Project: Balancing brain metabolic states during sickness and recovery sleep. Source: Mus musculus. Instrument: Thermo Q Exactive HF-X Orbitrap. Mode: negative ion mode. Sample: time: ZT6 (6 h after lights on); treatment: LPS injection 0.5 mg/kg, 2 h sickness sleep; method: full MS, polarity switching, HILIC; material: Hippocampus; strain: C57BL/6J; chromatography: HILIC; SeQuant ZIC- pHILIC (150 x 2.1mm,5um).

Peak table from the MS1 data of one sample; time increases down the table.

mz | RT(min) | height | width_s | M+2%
196.938 | 15.60 | 2.5e6 | 5 | -
73.029 | 15.60 | 2.2e6 | 5 | -
174.938 | 15.60 | 1.0e6 | 14 | -
89.024 | 15.62 | 1.3e6 | 49 | -
174.963 | 15.64 | 3.5e5 | 8 | -
112.051 | 15.66 | 2.4e6 | 16 | -
174.952 | 15.66 | 9.6e5 | 9 | -
174.976 | 15.66 | 8.6e5 | 10 | -
174.939 | 15.66 | 5.6e5 | 5 | -
93.034 | 15.68 | 4.6e6 | 30 | -
157.123 | 15.68 | 4.4e6 | 37 | -
548.866 | 15.68 | 3.5e6 | 9 | 3
143.108 | 15.68 | 3.4e6 | 7 | -
219.175 | 15.68 | 3.2e6 | 61 | -
724.832 | 15.68 | 8.8e5 | 8 | -
144.975 | 15.68 | 5.0e5 | 6 | -
372.902 | 15.70 | 4.9e6 | 9 | 2
100.985 | 15.70 | 2.0e6 | 5 | -
647.840 | 15.70 | 3.2e5 | 6 | -
570.848 | 15.72 | 2.1e6 | 7 | -
234.923 | 15.72 | 1.1e6 | 116 | -
746.814 | 15.72 | 7.0e5 | 7 | -
768.795 | 15.72 | 5.1e5 | 6 | -
394.884 | 15.73 | 3.6e6 | 7 | -
592.831 | 15.73 | 1.6e6 | 6 | -
614.812 | 15.73 | 1.1e6 | 6 | -
680.813 | 15.73 | 3.6e5 | 5 | -
790.778 | 15.73 | 3.5e5 | 5 | -
416.866 | 15.75 | 4.2e6 | 6 | -
438.848 | 15.75 | 2.6e6 | 6 | -
228.932 | 15.75 | 1.7e6 | 3 | -
84.009 | 15.75 | 1.6e6 | 8 | -
636.795 | 15.75 | 1.5e6 | 5 | -
537.821 | 15.75 | 6.2e5 | 8 | -
317.893 | 15.75 | 3.3e5 | 5 | -
87.045 | 15.77 | 3.1e6 | 16 | -
460.830 | 15.77 | 1.7e6 | 5 | -
392.857 | 15.77 | 9.1e5 | 6 | -
427.857 | 15.77 | 8.4e5 | 6 | -
482.812 | 15.77 | 6.3e5 | 5 | -
471.821 | 15.77 | 6.2e5 | 5 | -
566.794 | 15.77 | 5.9e5 | 7 | -
500.823 | 15.77 | 5.7e5 | 6 | -
359.872 | 15.77 | 5.4e5 | 6 | -
544.813 | 15.77 | 5.3e5 | 6 | -
680.759 | 15.77 | 5.2e5 | 5 | -
478.841 | 15.77 | 5.1e5 | 7 | -
570.794 | 15.77 | 4.8e5 | 5 | -
548.813 | 15.77 | 4.8e5 | 5 | -
559.803 | 15.77 | 4.7e5 | 5 | -
328.884 | 15.77 | 4.4e5 | 6 | -
592.777 | 15.77 | 3.8e5 | 5 | -
350.866 | 15.77 | 3.3e5 | 6 | -
339.875 | 15.77 | 3.2e5 | 6 | -
346.866 | 15.79 | 1.5e6 | 7 | -
335.876 | 15.79 | 1.1e6 | 6 | -
467.821 | 15.79 | 9.8e5 | 6 | -
456.831 | 15.79 | 8.4e5 | 5 | -
403.848 | 15.79 | 8.3e5 | 6 | -
478.812 | 15.79 | 8.0e5 | 5 | -
414.839 | 15.79 | 7.7e5 | 5 | -
291.899 | 15.79 | 6.3e5 | 6 | -
96.988 | 15.79 | 5.9e5 | 5 | -
535.795 | 15.79 | 5.5e5 | 5 | -
588.777 | 15.79 | 4.7e5 | 5 | -
412.854 | 15.79 | 4.5e5 | 5 | -
524.804 | 15.79 | 4.2e5 | 6 | -
546.785 | 15.79 | 3.8e5 | 5 | -
599.768 | 15.79 | 3.6e5 | 5 | -
551.791 | 15.79 | 3.4e5 | 5 | -
302.890 | 15.79 | 3.3e5 | 5 | -
399.849 | 15.81 | 1.6e6 | 7 | -
452.831 | 15.81 | 1.5e6 | 7 | -
419.845 | 15.81 | 1.4e6 | 7 | -
388.858 | 15.81 | 1.2e6 | 7 | -
505.813 | 15.81 | 1.2e6 | 6 | -
116.928 | 15.81 | 7.2e5 | 36 | -
531.795 | 15.81 | 7.2e5 | 6 | -
520.804 | 15.81 | 6.3e5 | 5 | -
584.777 | 15.81 | 6.3e5 | 6 | -
366.863 | 15.81 | 5.3e5 | 8 | -
637.760 | 15.81 | 3.9e5 | 5 | -
377.867 | 15.81 | 3.8e5 | 7 | -
604.773 | 15.81 | 3.7e5 | 6 | -
573.786 | 15.81 | 3.7e5 | 6 | -
174.959 | 15.83 | 1.6e6 | 6 | -
558.795 | 15.83 | 1.5e6 | 9 | -
472.827 | 15.83 | 1.3e6 | 6 | -
525.809 | 15.83 | 1.2e6 | 7 | -
611.777 | 15.83 | 7.7e5 | 6 | -
631.774 | 15.83 | 7.5e5 | 7 | -
600.787 | 15.83 | 6.2e5 | 6 | -
717.742 | 15.83 | 5.7e5 | 7 | -
578.792 | 15.83 | 5.2e5 | 7 | -
684.756 | 15.83 | 5.0e5 | 6 | -
144.978 | 15.83 | 3.5e5 | 7 | -
80.012 | 15.85 | 2.9e6 | 4 | -
373.867 | 15.85 | 2.8e6 | 18 | -
94.990 | 15.85 | 2.3e6 | 6 | -
585.796 | 15.85 | 1.5e6 | 16 | -
